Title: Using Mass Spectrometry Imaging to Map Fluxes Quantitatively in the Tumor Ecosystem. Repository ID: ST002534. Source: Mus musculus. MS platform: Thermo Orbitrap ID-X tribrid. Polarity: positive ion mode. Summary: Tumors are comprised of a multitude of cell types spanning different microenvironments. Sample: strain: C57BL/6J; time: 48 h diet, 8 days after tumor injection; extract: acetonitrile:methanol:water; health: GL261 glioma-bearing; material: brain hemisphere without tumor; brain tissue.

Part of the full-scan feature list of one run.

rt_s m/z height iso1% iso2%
137 115.086 3.4e3 - -
137 154.061 2.6e3 - -
139 106.053 1.6e4 - -
139 88.112 1.2e4 - -
139 118.086 9.5e3 - -
139 532.384 4.8e3 - -
141 137.065 3.3e4 - -
141 269.101 2.8e4 - -
141 246.145 8.1e3 - -
141 233.157 6.1e3 - -
141 469.938 5.3e3 - -
141 98.984 3.2e3 - -
141 240.102 3.0e3 - -
143 95.060 7.4e4 8 -
143 141.064 4.4e4 - -
143 212.092 3.8e4 - -
143 151.061 1.1e4 - -
143 255.145 9.2e3 - -
143 124.059 7.8e3 - -
143 214.253 7.3e3 - -
143 118.065 7.1e3 - -
143 318.279 5.9e3 - -
143 118.122 5.8e3 - -
143 313.176 3.3e3 - -
143 110.060 2.6e3 - -
145 133.063 1.2e4 - -
145 100.076 1.0e4 - -
145 137.059 6.2e3 - -
147 119.035 1.4e4 - -
147 326.378 8.0e3 - -
147 193.143 7.0e3 - -
149 326.196 9.7e3 - -
149 116.037 8.6e3 - -
149 88.076 5.2e3 - -
149 86.060 4.8e3 - -
151 130.159 2.6e4 - -
152 235.164 6.4e4 - -
152 137.059 5.7e4 - -
152 233.158 5.6e4 - -
152 194.085 4.5e4 - -
152 132.056 1.8e4 - -
152 377.145 1.7e4 - -
152 361.139 1.4e4 - -
152 786.581 1.2e4 - -
152 74.096 9.8e3 - -
154 272.110 6.8e4 - -
154 268.090 5.6e4 - -
154 484.209 5.4e4 - -
154 80.049 5.3e4 - -
154 762.601 3.5e4 - -
154 277.129 3.5e4 - -
154 480.195 3.4e4 - -
154 273.105 3.0e4 - -
154 485.212 2.9e4 - -
154 213.098 2.7e4 - -
154 346.081 2.5e4 - -
154 202.043 2.4e4 - -
154 114.091 2.1e4 - -
154 483.205 2.1e4 - -
154 202.180 2.1e4 - -
154 455.072 1.9e4 - -
154 145.133 1.7e4 - -
154 528.032 1.3e4 - -
154 226.180 9.6e3 - -
154 139.050 9.6e3 - -
156 138.091 2.4e4 - -
156 104.071 2.1e4 - -
156 203.085 1.8e4 - -
156 137.046 1.4e4 - -
158 136.058 7.4e4 - -
158 68.280 4.8e4 - -
158 277.127 3.4e4 - -
158 123.100 1.8e4 - -
158 68.530 1.2e4 - -
159 119.035 7.8e4 - -
159 102.128 4.3e4 - -
159 104.037 4.2e4 - -
159 548.203 3.5e4 - -
159 155.034 3.2e4 - -
159 214.091 1.9e4 - -
159 461.181 1.7e4 - -
159 106.052 1.6e4 - -
159 112.050 1.5e4 - -
159 67.276 1.4e4 - -
159 481.198 1.2e4 - -
161 268.122 3.4e4 - -
161 450.055 3.3e4 - -
161 372.078 2.8e4 - -
161 90.091 1.2e4 - -
163 268.093 7.6e4 - -
163 273.109 4.4e4 - -
163 268.087 3.4e4 - -
163 543.186 2.9e4 - -
163 80.045 9.4e3 - -
165 138.067 4.2e4 - -
165 212.092 3.0e4 - -
165 103.075 7.3e3 - -
167 277.129 2.5e4 - -
167 114.063 1.3e4 - -
167 115.062 7.2e3 - -
167 100.075 6.9e3 - -
168 130.159 3.1e4 - -
168 138.091 2.6e4 - -
168 661.200 5.6e3 - -
170 121.086 1.6e4 - -
170 227.125 1.2e4 - -
172 90.091 1.1e4 - -
172 151.096 7.3e3 - -
172 145.133 6.6e3 - -
174 81.044 4.9e4 - -
174 146.980 2.7e4 - -
174 210.134 2.1e4 - -
174 136.048 6.3e3 - -
174 214.253 4.2e3 - -
174 113.071 3.8e3 - -
174 488.358 3.7e3 - -
176 133.063 1.3e4 - -
176 106.052 1.1e4 - -
176 794.560 8.5e3 - -
176 325.154 7.7e3 - -
176 363.178 7.5e3 - -
176 810.682 7.0e3 - -
176 780.590 6.5e3 - -
176 371.147 6.5e3 - -
176 90.021 5.9e3 - -
176 312.362 4.9e3 - -
176 368.352 4.8e3 - -
176 126.066 4.6e3 - -
178 104.037 4.7e4 - -
178 138.091 2.1e4 - -
178 93.045 1.2e4 - -
178 173.092 6.5e3 - -
178 790.558 5.2e3 - -
178 733.558 4.2e3 - -
180 80.049 4.1e4 - -
180 166.072 2.1e4 - -
180 83.060 7.3e3 - -
180 103.955 4.0e3 - -
180 113.060 3.9e3 - -
181 137.045 4.8e4 - -
181 214.091 1.6e4 - -
181 114.091 1.6e4 - -
181 106.052 1.3e4 - -
181 314.092 9.0e3 - -
181 74.096 7.3e3 - -
181 128.071 5.5e3 - -
181 110.071 5.3e3 - -
181 801.664 5.0e3 - -
181 758.570 4.6e3 - -
181 148.097 4.5e3 - -
181 400.244 4.0e3 - -
181 235.913 4.0e3 - -
181 146.027 3.7e3 - -
181 257.149 3.3e3 - -
181 136.076 3.3e3 - -
181 126.055 3.2e3 - -
181 748.616 3.2e3 - -
181 342.336 3.1e3 - -
181 313.176 2.9e3 - -
183 166.072 4.2e4 19 10
183 79.041 3.8e4 - -
183 271.092 1.0e4 - -
183 786.601 1.0e4 58 -
183 74.060 9.8e3 - -
183 772.626 6.5e3 - -
183 188.070 6.5e3 - -
183 744.602 4.7e3 - -
183 110.060 3.9e3 - -
183 832.585 3.5e3 - -
183 192.138 2.9e3 - -
183 97.065 2.8e3 - -
183 744.553 2.6e3 - -
185 123.055 7.0e4 - -
185 212.092 4.7e4 - -
185 91.028 2.9e4 - -
185 330.060 2.1e4 - -
185 121.086 1.1e4 - -
185 179.048 1.0e4 - -
185 90.091 1.0e4 - -
185 132.102 9.2e3 - -
185 135.067 6.8e3 - -
185 276.109 6.0e3 - -
185 738.583 5.6e3 - -
185 332.185 5.4e3 - -
185 746.608 5.4e3 - -
185 91.054 4.9e3 - -
185 776.639 4.7e3 - -
185 469.938 4.7e3 - -
185 244.263 4.3e3 - -
185 336.079 3.7e3 - -
185 72.081 3.6e3 - -
185 813.683 3.4e3 - -
185 75.010 2.9e3 - -
185 222.107 2.9e3 - -
185 703.574 2.6e3 - -
187 332.331 6.8e4 27 -
187 119.035 1.1e4 - -
187 335.077 9.5e3 - -
187 112.051 9.4e3 - -
187 100.076 8.8e3 - -
